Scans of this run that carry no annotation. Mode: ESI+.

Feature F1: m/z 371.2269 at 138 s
<peaks>
89.0591(0.85)
133.0846(1.00)
134.0855(0.11)
177.1132(0.52)
221.1387(0.23)
239.1462(0.12)
283.1719(0.09)
327.2019(0.14)
328.2040(0.08)
371.2239(0.94)
</peaks>

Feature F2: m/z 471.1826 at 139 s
<peaks>
127.0369(0.12)
181.0482(0.26)
234.0858(0.15)
265.1389(0.16)
283.1516(0.25)
437.0004(0.10)
468.2279(0.13)
469.1617(0.11)
469.2039(0.19)
471.1868(1.00)
</peaks>

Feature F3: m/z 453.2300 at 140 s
<peaks>
133.0838(0.12)
245.0074(0.09)
265.1046(0.13)
281.1091(0.09)
294.0896(0.08)
371.1501(0.08)
435.2219(0.12)
436.2231(0.18)
451.2121(0.15)
453.2320(1.00)
</peaks>

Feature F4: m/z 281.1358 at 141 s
<peaks>
105.0319(0.05)
143.0366(0.02)
165.0900(0.03)
177.0869(0.03)
251.0867(0.03)
261.0784(0.04)
263.1231(0.06)
265.1417(0.21)
279.0876(0.03)
281.1362(1.00)
</peaks>

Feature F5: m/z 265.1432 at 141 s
<peaks>
105.0380(1.00)
121.0989(0.92)
133.0997(0.61)
135.1146(0.51)
200.9556(0.63)
207.1014(0.93)
213.9695(0.58)
247.1352(0.69)
249.1126(0.58)
257.1043(0.59)
</peaks>

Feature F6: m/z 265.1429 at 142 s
<peaks>
105.0323(0.11)
115.0529(0.13)
121.0614(0.25)
131.0833(0.11)
145.0994(0.13)
156.0544(0.11)
187.0387(0.12)
231.1703(0.11)
249.1000(0.13)
265.1408(1.00)
</peaks>

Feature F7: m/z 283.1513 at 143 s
<peaks>
105.0310(0.04)
149.0567(0.03)
161.0944(0.05)
247.1239(0.04)
265.1401(0.16)
266.1081(0.03)
267.1238(0.03)
267.1543(0.04)
281.1376(0.10)
283.1520(1.00)
</peaks>

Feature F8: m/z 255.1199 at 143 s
<peaks>
109.1022(0.09)
129.0615(0.12)
138.0960(0.11)
191.1027(0.16)
205.0592(0.09)
220.1034(0.14)
221.0376(0.10)
221.1232(0.09)
243.0916(0.13)
255.1200(1.00)
</peaks>

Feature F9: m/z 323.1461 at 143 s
<peaks>
111.0802(0.05)
155.1061(0.08)
177.0996(0.06)
207.1349(0.06)
244.2078(0.05)
257.0587(0.05)
278.1005(0.06)
305.1385(0.09)
321.1252(0.12)
323.1442(1.00)
</peaks>

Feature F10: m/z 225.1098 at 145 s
<peaks>
106.0360(0.10)
109.0648(0.12)
123.0787(0.12)
125.1013(0.10)
139.1130(0.08)
179.1074(0.13)
205.0932(0.17)
207.1027(0.16)
207.1417(0.15)
225.1079(1.00)
</peaks>

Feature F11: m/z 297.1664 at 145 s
<peaks>
177.0553(0.07)
193.1113(0.08)
223.0910(0.08)
237.0895(0.10)
254.0894(0.09)
263.1257(0.08)
267.1607(0.08)
278.1407(0.07)
295.1162(0.10)
297.1646(1.00)
</peaks>

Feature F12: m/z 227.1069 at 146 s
<peaks>
105.0321(1.00)
107.0541(0.61)
147.0769(0.52)
149.0574(0.64)
151.1080(0.76)
168.1080(0.55)
189.0409(0.71)
205.0848(0.64)
209.0998(0.52)
209.1211(0.70)
</peaks>

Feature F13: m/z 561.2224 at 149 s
<peaks>
195.0342(0.04)
213.0436(0.16)
231.0543(0.37)
232.0573(0.03)
249.0647(0.32)
250.0695(0.03)
387.1328(1.00)
388.1360(0.16)
389.1355(0.04)
405.1458(0.05)
</peaks>

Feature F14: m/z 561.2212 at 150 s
<peaks>
195.0343(0.04)
213.0433(0.16)
231.0548(0.35)
232.0558(0.03)
249.0651(0.24)
250.0673(0.03)
337.1049(0.06)
387.1321(1.00)
388.1343(0.13)
405.1440(0.04)
</peaks>

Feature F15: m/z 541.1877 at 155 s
<peaks>
181.0535(0.08)
234.0858(0.07)
281.1339(0.06)
283.1544(0.08)
329.0857(0.13)
337.1014(0.10)
479.1927(0.05)
481.1663(0.11)
539.2601(0.08)
541.1880(1.00)
</peaks>

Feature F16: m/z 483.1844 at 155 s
<peaks>
127.0398(0.08)
205.0871(0.38)
207.1000(0.26)
221.0887(0.08)
233.0806(0.11)
242.1018(0.08)
303.1241(0.16)
321.1335(0.17)
401.1657(0.08)
481.2643(1.00)
</peaks>

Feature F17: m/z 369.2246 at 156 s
<peaks>
203.1064(0.08)
253.0540(0.09)
269.0923(0.10)
301.1103(0.09)
310.0804(0.09)
319.1209(0.09)
367.1391(0.20)
367.1736(0.49)
367.2098(0.49)
369.2281(1.00)
</peaks>

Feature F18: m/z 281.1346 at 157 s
<peaks>
93.0709(0.02)
161.0551(0.03)
166.0891(0.03)
169.1211(0.03)
218.1013(0.03)
229.1260(0.02)
263.1338(0.03)
279.1300(0.02)
279.1870(0.02)
281.1362(1.00)
</peaks>

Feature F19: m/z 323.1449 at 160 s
<peaks>
127.0718(0.03)
208.1439(0.03)
242.0849(0.03)
243.0893(0.03)
261.1038(0.03)
304.1267(0.04)
305.1395(0.11)
321.1295(0.18)
321.1585(0.07)
323.1451(1.00)
</peaks>

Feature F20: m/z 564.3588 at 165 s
<peaks>
89.0572(0.67)
103.0370(0.46)
249.1086(0.80)
307.1498(0.61)
319.1044(0.45)
323.1472(0.59)
337.1046(1.00)
365.1351(0.62)
547.3249(0.46)
564.3628(0.87)
</peaks>

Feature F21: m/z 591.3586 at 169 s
<peaks>
89.0576(0.31)
133.0839(1.00)
177.1102(0.41)
267.1604(0.73)
268.1660(0.19)
279.1581(0.18)
299.0992(0.16)
346.1194(0.24)
349.1617(0.35)
371.2284(0.16)
</peaks>

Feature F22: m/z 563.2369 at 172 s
<peaks>
209.0479(0.12)
227.0576(0.23)
245.0692(0.42)
263.0796(0.30)
267.1573(0.12)
301.0976(0.44)
319.1064(0.89)
320.1106(0.24)
337.1037(0.08)
563.2380(1.00)
</peaks>

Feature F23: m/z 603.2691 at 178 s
<peaks>
209.0471(0.04)
227.0585(0.16)
245.0695(0.28)
246.0736(0.03)
263.0804(0.35)
264.0829(0.03)
415.1643(1.00)
416.1684(0.19)
417.1676(0.04)
433.1744(0.04)
</peaks>

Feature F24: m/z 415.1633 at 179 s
<peaks>
171.0338(0.10)
189.0422(0.05)
209.0461(0.08)
227.0571(0.30)
245.0700(0.35)
246.0772(0.08)
263.0806(0.67)
264.0823(0.08)
413.2093(0.08)
415.1627(1.00)
</peaks>

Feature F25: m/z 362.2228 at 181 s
<peaks>
80.0526(0.18)
89.0580(1.00)
102.0674(0.33)
105.0330(0.28)
133.0838(0.78)
146.0947(0.23)
155.0981(0.18)
163.0751(0.82)
177.1131(0.52)
221.1364(0.24)
</peaks>

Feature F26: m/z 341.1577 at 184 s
<peaks>
105.0323(0.20)
155.0337(0.10)
163.0737(0.98)
169.0486(0.61)
170.0544(0.40)
171.0557(0.09)
181.0488(0.12)
339.1118(0.17)
339.1784(0.25)
341.1564(1.00)
</peaks>

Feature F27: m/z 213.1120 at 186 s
<peaks>
105.0324(0.51)
106.0365(0.18)
131.0838(0.14)
149.0580(0.23)
149.0903(0.22)
150.0623(0.74)
151.0644(0.13)
153.0564(0.15)
195.0989(0.13)
213.1092(1.00)
</peaks>

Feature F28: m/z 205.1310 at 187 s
<peaks>
95.0502(0.09)
105.0301(0.14)
106.0349(0.10)
148.0951(0.11)
160.0698(0.10)
165.1134(0.15)
166.0921(0.17)
178.1200(0.30)
185.0682(0.10)
205.1284(1.00)
</peaks>

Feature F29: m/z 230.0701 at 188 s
<peaks>
105.0321(0.57)
106.0354(0.07)
149.0582(0.13)
150.0626(0.07)
160.9902(0.07)
179.0009(0.08)
181.0365(0.06)
197.0126(0.28)
215.0229(0.30)
230.0700(1.00)
</peaks>

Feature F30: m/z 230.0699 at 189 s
<peaks>
105.0321(0.52)
106.0350(0.08)
149.0590(0.16)
150.0609(0.11)
179.0002(0.09)
181.0380(0.08)
197.0116(0.16)
215.0222(0.26)
225.0642(0.07)
230.0695(1.00)
</peaks>

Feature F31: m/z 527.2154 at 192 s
<peaks>
181.0542(0.18)
247.0840(0.12)
267.1127(0.12)
283.0840(0.19)
301.0956(1.00)
317.1012(0.10)
319.1072(0.26)
525.2327(0.11)
525.2698(0.13)
527.2131(0.78)
</peaks>

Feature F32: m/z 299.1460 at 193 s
<peaks>
97.0992(0.07)
99.0396(0.07)
105.0339(0.09)
179.1071(0.12)
181.0278(0.07)
247.0869(0.08)
265.1373(0.13)
283.1540(0.10)
297.1602(0.07)
299.1441(1.00)
</peaks>

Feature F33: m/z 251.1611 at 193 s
<peaks>
81.0309(0.11)
107.0888(0.10)
125.0919(0.08)
127.0782(0.09)
140.0522(0.08)
143.0365(0.11)
207.0990(0.09)
237.0751(0.13)
247.0720(0.09)
251.1595(1.00)
</peaks>

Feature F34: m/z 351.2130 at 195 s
<peaks>
235.0939(0.07)
291.1566(0.02)
293.1336(0.03)
315.1750(0.02)
317.1427(0.02)
327.0490(0.02)
333.2029(0.03)
349.1640(0.09)
349.1958(0.07)
351.2147(1.00)
</peaks>

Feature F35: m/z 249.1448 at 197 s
<peaks>
136.9810(0.08)
143.0318(0.08)
147.1178(0.12)
191.1096(0.07)
197.0092(0.10)
213.0748(0.07)
215.0253(0.12)
221.1292(0.09)
233.1528(0.08)
249.1447(1.00)
</peaks>

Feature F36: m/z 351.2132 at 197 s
<peaks>
235.0924(0.17)
249.1048(0.02)
277.1037(0.03)
293.1366(0.05)
315.1746(0.02)
333.1647(0.02)
333.2023(0.05)
349.1629(0.06)
349.1982(0.05)
351.2122(1.00)
</peaks>

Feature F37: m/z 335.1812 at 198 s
<peaks>
105.0330(0.02)
149.0580(0.05)
150.0622(0.04)
151.0600(0.02)
181.0495(0.03)
215.0131(0.03)
317.1383(0.02)
333.1248(0.03)
333.1676(0.07)
335.1826(1.00)
</peaks>

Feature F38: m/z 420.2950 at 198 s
<peaks>
183.0981(0.11)
217.1059(0.09)
229.1494(0.14)
251.1285(0.10)
266.1471(0.10)
280.1341(0.08)
311.7570(0.08)
352.2118(0.08)
402.2762(0.11)
420.2952(1.00)
</peaks>

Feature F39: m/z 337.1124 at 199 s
<peaks>
163.1110(0.09)
165.0959(0.07)
185.1176(0.09)
217.0815(0.09)
275.1171(0.10)
285.0690(0.07)
316.0976(0.09)
319.1538(0.07)
335.0792(0.09)
335.1825(1.00)
</peaks>

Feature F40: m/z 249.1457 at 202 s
<peaks>
123.0835(0.03)
165.0683(0.03)
174.1093(0.02)
203.1046(0.02)
211.0795(0.03)
217.0915(0.03)
228.0948(0.02)
230.1208(0.04)
237.0673(0.02)
249.1468(1.00)
</peaks>

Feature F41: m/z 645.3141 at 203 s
<peaks>
151.0383(0.13)
223.0622(0.06)
241.0752(0.17)
259.0850(0.35)
277.0941(0.38)
305.1390(0.06)
335.1800(0.11)
337.1065(0.07)
443.1953(1.00)
444.1976(0.28)
</peaks>

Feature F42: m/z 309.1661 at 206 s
<peaks>
83.0485(0.07)
99.0415(0.08)
101.0583(0.06)
123.0445(0.06)
143.0720(0.07)
163.1137(0.06)
251.1332(0.06)
293.2064(0.12)
307.1513(0.12)
309.1672(1.00)
</peaks>

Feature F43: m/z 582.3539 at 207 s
<peaks>
89.0583(0.54)
133.0856(1.00)
155.1011(0.13)
177.1100(0.71)
199.1230(0.25)
243.1509(0.27)
267.1522(0.42)
337.0991(0.19)
579.2783(0.19)
579.3500(0.32)
</peaks>

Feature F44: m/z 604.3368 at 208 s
<peaks>
89.0597(0.11)
177.1110(0.11)
252.0937(0.09)
265.1664(0.09)
293.1683(0.11)
337.1033(0.26)
365.1358(0.17)
601.3147(0.14)
601.8562(0.28)
604.3329(1.00)
</peaks>

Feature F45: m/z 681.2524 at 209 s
<peaks>
337.1034(0.51)
338.1132(0.09)
351.2126(0.04)
365.1369(1.00)
365.1892(0.10)
366.1378(0.23)
366.1938(0.06)
367.1676(0.03)
367.2071(0.06)
681.2559(0.25)
</peaks>

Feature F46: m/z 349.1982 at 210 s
<peaks>
110.0668(0.10)
133.0856(0.07)
149.0583(0.05)
181.0486(0.06)
261.1041(0.05)
281.1521(0.06)
297.1014(0.05)
331.1833(0.05)
347.1805(0.09)
349.1989(1.00)
</peaks>

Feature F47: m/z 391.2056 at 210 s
<peaks>
111.0768(0.07)
165.0776(0.06)
167.0686(0.08)
213.1142(0.10)
371.2035(0.10)
373.1860(0.12)
375.2153(0.06)
389.1903(0.11)
389.2514(0.09)
391.2086(1.00)
</peaks>

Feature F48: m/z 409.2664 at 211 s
<peaks>
215.1283(0.09)
219.1090(0.06)
219.1467(0.19)
237.1568(0.37)
238.1551(0.06)
251.1244(0.13)
258.0440(0.06)
390.1997(0.07)
407.2045(1.00)
409.2644(0.75)
</peaks>

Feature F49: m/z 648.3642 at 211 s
<peaks>
89.0585(0.03)
149.0603(0.04)
315.1203(0.03)
331.1501(0.04)
335.1798(0.05)
337.1048(1.00)
338.1079(0.23)
339.1196(0.03)
645.8918(0.03)
648.3602(0.19)
</peaks>

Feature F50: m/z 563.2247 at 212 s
<peaks>
249.1087(0.26)
250.1025(0.02)
335.1828(0.11)
336.1895(0.02)
337.0340(0.02)
337.1036(1.00)
337.1985(0.03)
338.0489(0.02)
338.1084(0.23)
339.1117(0.04)
</peaks>

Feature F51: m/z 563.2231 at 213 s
<peaks>
249.1098(0.20)
249.1445(0.04)
250.1102(0.03)
317.1245(0.03)
335.1838(0.10)
337.0474(0.05)
337.1024(1.00)
337.1844(0.05)
338.1070(0.31)
365.1327(0.05)
</peaks>

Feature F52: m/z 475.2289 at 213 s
<peaks>
95.0468(0.11)
107.0490(0.10)
123.0821(0.10)
249.1080(1.00)
249.1457(0.12)
250.1111(0.22)
265.0718(0.13)
265.1428(0.14)
458.2850(0.10)
473.2264(0.12)
</peaks>

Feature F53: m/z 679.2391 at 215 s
<peaks>
337.1043(0.66)
337.1630(0.05)
337.1979(0.09)
338.1057(0.11)
351.2140(0.04)
365.1337(1.00)
365.1898(0.06)
366.1373(0.17)
367.2079(0.05)
679.2349(0.25)
</peaks>

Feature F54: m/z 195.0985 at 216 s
<peaks>
91.0548(0.09)
99.0805(0.10)
118.9174(0.13)
135.0432(0.18)
163.0683(0.09)
171.0607(0.11)
172.0441(0.09)
183.0233(0.09)
187.0313(0.11)
195.0989(1.00)
</peaks>

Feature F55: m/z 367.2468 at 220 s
<peaks>
123.0780(0.04)
133.0988(0.07)
135.1187(0.04)
183.0980(0.06)
239.1102(0.04)
275.2007(0.07)
349.1992(0.04)
365.1339(1.00)
365.1931(0.15)
365.2289(0.08)
</peaks>

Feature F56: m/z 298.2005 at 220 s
<peaks>
99.0791(0.14)
111.0805(0.11)
125.0969(0.19)
126.0897(0.14)
149.0956(0.12)
149.1259(0.10)
191.1040(0.11)
209.1172(0.20)
280.1966(0.14)
298.2031(1.00)
</peaks>

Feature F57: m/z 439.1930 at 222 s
<peaks>
111.0812(0.13)
261.1036(0.12)
365.2373(0.10)
403.2050(0.10)
420.2473(0.12)
436.2407(0.13)
437.2499(0.51)
437.2800(0.57)
437.3525(0.13)
439.1920(1.00)
</peaks>

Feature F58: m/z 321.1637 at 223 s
<peaks>
125.0631(0.10)
145.0869(0.15)
177.1094(0.11)
201.0870(0.12)
207.0830(0.11)
261.1122(0.10)
303.1392(0.13)
305.1751(0.10)
312.1796(0.15)
321.1659(1.00)
</peaks>

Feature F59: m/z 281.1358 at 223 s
<peaks>
123.0797(0.10)
127.1100(0.07)
151.1149(0.10)
231.0997(0.07)
245.1570(0.11)
263.1324(0.08)
263.1568(0.10)
263.2597(0.08)
265.2021(0.07)
281.1353(1.00)
</peaks>

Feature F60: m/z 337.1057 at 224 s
<peaks>
135.0804(0.01)
155.0752(0.01)
179.1079(0.01)
199.0667(0.01)
203.0565(0.01)
209.1144(0.01)
223.1270(0.01)
226.1012(0.01)
335.1813(0.14)
337.1030(1.00)
</peaks>

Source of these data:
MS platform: maXis
Run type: blank
Data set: Danone fermentation study
Accession: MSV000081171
